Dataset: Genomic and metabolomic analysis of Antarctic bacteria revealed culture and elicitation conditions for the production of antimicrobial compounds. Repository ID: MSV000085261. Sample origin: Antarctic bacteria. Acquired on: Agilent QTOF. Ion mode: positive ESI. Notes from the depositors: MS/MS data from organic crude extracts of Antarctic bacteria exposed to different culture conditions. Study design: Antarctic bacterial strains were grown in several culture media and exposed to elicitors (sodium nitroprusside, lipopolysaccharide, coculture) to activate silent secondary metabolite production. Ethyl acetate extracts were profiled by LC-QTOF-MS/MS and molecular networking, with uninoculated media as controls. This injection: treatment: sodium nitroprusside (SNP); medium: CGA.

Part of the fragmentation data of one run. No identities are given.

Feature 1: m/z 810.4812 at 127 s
810.4839 100
346.1547 1
635.4439 1
806.2935 1
738.9354 1

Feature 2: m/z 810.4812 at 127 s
810.4836 100
758.1031 2
756.4435 2
623.3568 1
406.2065 1
517.2164 1
155.0781 1
433.1851 1
736.4198 1
767.2778 1
650.3605 1
795.3935 1
779.7996 1
299.1307 1
499.2260 1
140.0771 1
61.0333 1
807.2462 1
805.5181 1

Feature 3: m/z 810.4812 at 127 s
810.4814 100
414.2162 5
766.4509 3
155.0699 2
767.4586 2
768.4636 2
69.0370 2
468.2237 2
140.0698 2
697.3938 1
501.2622 1
792.4648 1
184.0984 1
688.4060 1
744.4440 1
736.4283 1
478.4556 1
808.1207 1
737.4415 1
531.3245 1
551.3202 1
793.4632 1
527.2345 1
780.4652 1
315.0778 1
606.3294 1
718.4205 1
807.0036 1
255.1139 1
805.6046 1

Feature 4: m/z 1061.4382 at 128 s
1061.4429 100

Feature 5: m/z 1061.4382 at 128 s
1061.4440 100
527.2012 1
699.2789 1
281.0930 1

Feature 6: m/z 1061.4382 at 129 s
1061.4495 100
969.2264 3
699.2834 1
281.0930 1
385.1466 1
785.3052 1

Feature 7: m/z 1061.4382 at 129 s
1061.4437 100
471.1954 2
700.2812 1
453.1699 1
367.1315 1
871.3680 1
114.9172 1

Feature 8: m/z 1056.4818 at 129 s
1056.4857 100
143.0686 21
155.0713 8
211.0939 6
1039.4456 5
689.2867 4
1021.4440 4
259.1289 4
191.0973 3
229.1106 3
735.4922 3
763.3285 3
431.1958 3
242.1115 2
1039.4987 2
573.2554 2
401.1824 2
659.2825 2
861.3434 2
745.3062 2
661.2816 2
677.2847 2
1022.4194 2
1023.4412 1
849.3599 1
431.8951 1
919.3828 1
1051.9324 1

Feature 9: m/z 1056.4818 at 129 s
155.0681 100
69.0332 66
143.0687 59
211.0947 36
229.1041 18
241.1035 17
156.0750 17
259.1217 12
327.1433 10
173.0830 9
87.0408 9
144.0719 6
277.1198 6
431.1838 5
487.2070 5
983.9098 4
185.0759 4
449.2000 4
243.1033 4

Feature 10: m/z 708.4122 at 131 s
708.4154 100
552.2700 3
552.2495 3
595.3439 2
439.1796 1
409.2217 1
490.2219 1
207.0683 1
534.2411 1
691.3962 1
435.1754 1
155.0672 1
310.0894 1

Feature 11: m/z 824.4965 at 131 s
824.5014 100
140.0664 2
485.2583 1
607.3623 1
806.4720 1
796.4185 1

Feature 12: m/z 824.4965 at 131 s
824.4990 100
140.0687 4
806.4816 3
750.4557 2
780.4872 2
96.0846 1
780.4634 1
734.4417 1
606.3650 1
807.4907 1
781.4515 1
744.4292 1
298.1322 1
515.2812 1
516.2535 1
704.4315 1
398.2273 1
428.2399 1
141.0692 1
497.2729 1
808.4667 1
410.2172 1
591.3711 1
794.5178 1
528.3404 1
251.1059 1
710.4511 1
501.3148 1
478.2888 1
764.4569 1
455.2492 1
794.4717 1
637.3693 1
762.4594 1
720.4061 1

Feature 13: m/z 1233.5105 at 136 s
1233.5198 100
281.0909 2
281.1105 1
625.2509 1
643.2567 1

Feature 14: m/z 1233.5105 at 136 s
1233.5151 100
699.2705 2
471.1762 2
281.0919 2
355.1291 2
785.3141 1
957.3825 1
871.3346 1
958.4036 1
367.1446 1
872.3516 1
729.2972 1
299.1180 1
195.0636 1
196.0587 1
269.0998 1
557.2173 1
901.4052 1
815.3170 1
613.2467 1
613.2657 1
213.0706 1
815.3427 1
1194.4066 1
1227.1553 1
527.2275 1
1063.0469 1
441.1832 1
385.1353 1
558.2089 1
1073.4375 1
181.8901 1

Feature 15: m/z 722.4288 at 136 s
722.4293 100
497.2821 3
109.9061 2
566.2994 2
548.2881 2
678.3788 1
453.1876 1
538.2650 1
692.3582 1
246.0059 1

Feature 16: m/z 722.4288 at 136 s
722.4318 100
662.3565 4
609.2968 3
704.4478 3
563.4890 3
704.4041 3
410.1895 3
679.3997 2
609.3396 2
567.2917 2
540.2039 2
462.2589 2
467.3274 2
379.2081 2
648.3796 1
419.2442 1
594.3505 1
681.1223 1
395.2300 1
463.2620 1
666.3851 1
574.3269 1
266.0807 1
678.4046 1
492.2413 1
683.4615 1

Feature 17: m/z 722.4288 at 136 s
722.4228 100
566.2799 70
453.1907 47
567.2749 41
609.3429 34
706.4247 30
504.2662 28
704.4095 22
563.3334 20
322.0909 19
148.0324 18
235.0632 17
504.2379 15
705.4340 14
676.4379 14
597.4228 14
408.1950 14
207.0771 13
354.2134 13
552.2502 13
610.3495 11
602.3600 11
143.0720 11
592.3300 11
120.9635 11
539.2368 10
563.4999 10
579.3480 9
548.2510 9
391.1915 9
411.1804 9
573.3130 8
296.1021 8
369.2211 8
696.3950 8
435.1810 8

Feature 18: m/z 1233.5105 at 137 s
1233.5134 100
871.3593 5
1227.8008 4
557.2277 3
1225.4150 3
701.3976 2

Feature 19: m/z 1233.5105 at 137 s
1233.5212 100
613.2313 8
729.2938 7
1107.5803 4
712.3836 4
441.1771 4
985.8945 3
281.0949 2
527.2061 2

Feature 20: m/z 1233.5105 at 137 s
1233.5059 100
668.1388 12
671.3958 11
625.2300 11
212.0954 9
581.2913 9
787.3269 9
785.3157 8
355.1283 7
729.3073 7
367.1330 6
1043.4161 6
579.3006 6
652.3505 5
957.4092 5
871.3594 4
959.3997 4
678.4017 3
699.3760 3
720.4261 2
1130.4476 2
690.4062 2

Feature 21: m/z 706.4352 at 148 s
706.4395 100
593.3521 1

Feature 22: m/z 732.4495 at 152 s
619.3834 100
620.3881 37
506.3018 34
714.4518 14
507.3055 12
670.4281 8
601.3725 7
688.4315 6
488.2896 6
621.3820 5
441.2495 5
460.2938 5
573.3712 5

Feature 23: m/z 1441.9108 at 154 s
732.4530 100
1441.9128 29
733.4604 29
734.4545 13

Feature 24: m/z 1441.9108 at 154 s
732.4500 100
733.4553 35
734.4521 12

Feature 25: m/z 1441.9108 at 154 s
732.4509 100
733.4518 55
734.4573 12
748.4778 10

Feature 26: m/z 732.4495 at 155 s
732.4526 100
715.4385 2
267.1632 1
692.5684 1
389.4777 1
702.4609 1
506.2740 1
729.1560 1
727.6442 1
356.2422 1

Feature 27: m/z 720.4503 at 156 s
720.4540 100
508.3024 1
664.5626 1
607.3669 1

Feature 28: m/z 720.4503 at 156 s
720.4546 100
607.3671 1
702.4502 1
676.4226 1
702.4777 1
434.2682 1

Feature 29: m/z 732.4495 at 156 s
732.4521 100
524.7154 2
619.3773 1
714.4700 1
488.2538 1
688.4993 1
467.2029 1
446.3011 1
505.3030 1
429.3261 1
197.0466 1
355.1629 1
172.1244 1
688.4444 1

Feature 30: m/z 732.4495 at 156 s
732.4537 100
619.3529 2
688.4181 2
196.0677 1
506.2760 1
703.1535 1
111.0880 1
728.1117 1
573.3561 1
715.4407 1
147.1670 1
467.2692 1
508.2795 1
601.8522 1
571.3295 1

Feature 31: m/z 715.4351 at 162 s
715.4416 100
683.4005 2
682.6956 2
578.3201 2
342.3547 2
712.0712 1
316.1654 1
570.4451 1
707.9144 1
200.0627 1

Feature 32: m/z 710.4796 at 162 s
661.4327 100
662.4270 68
643.4159 61
419.2546 42
251.1594 41
644.4170 26
447.3168 21
393.2616 20
710.4892 16
645.4240 15
450.2943 14
531.8245 13
341.7797 13
421.2956 12
663.4384 12
321.2033 12
654.3784 10
625.3995 10
405.2725 10
239.1621 9
201.1248 8
665.3279 8
448.3231 8
208.1489 7
335.2202 7
607.3803 7
502.1540 6
373.2257 6
165.1217 6
343.1923 6
473.3347 6
677.4501 6
295.2448 6
510.2914 6
679.4645 5
434.2674 5

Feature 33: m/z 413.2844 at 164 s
413.2886 100
135.1176 6
196.1272 4
397.3585 4
255.2453 3
398.3468 2
119.0877 2
357.2413 1

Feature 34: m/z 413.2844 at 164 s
413.2849 100
297.2764 17
312.3395 12
293.2071 10
311.2251 9
376.3228 9
371.2246 9
211.1430 8
329.1630 7
324.9804 7
89.0626 6
87.0422 6
312.2425 4

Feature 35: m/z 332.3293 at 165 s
119.0881 100
213.2411 8
89.0580 7
212.2390 5
120.1020 4

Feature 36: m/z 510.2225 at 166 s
510.2234 100
465.3611 4
493.4110 4
454.2502 4
158.0845 4
432.4376 3
317.2116 3
374.9219 1

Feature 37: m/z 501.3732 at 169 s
501.3750 100
104.9923 3
386.2609 3
239.2371 3
141.0936 3
261.1781 2
156.0464 1
428.4641 1

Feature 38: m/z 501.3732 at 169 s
501.3737 100
128.1426 5
99.0429 4
59.0502 4
178.0858 2

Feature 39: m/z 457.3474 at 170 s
457.3513 100
205.9801 36
71.0860 24
131.0840 14
418.3609 6
177.1236 3
206.0089 2

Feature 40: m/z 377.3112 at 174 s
377.3128 100
111.1173 4
71.0870 2
375.0050 2
222.1502 2
129.1048 1
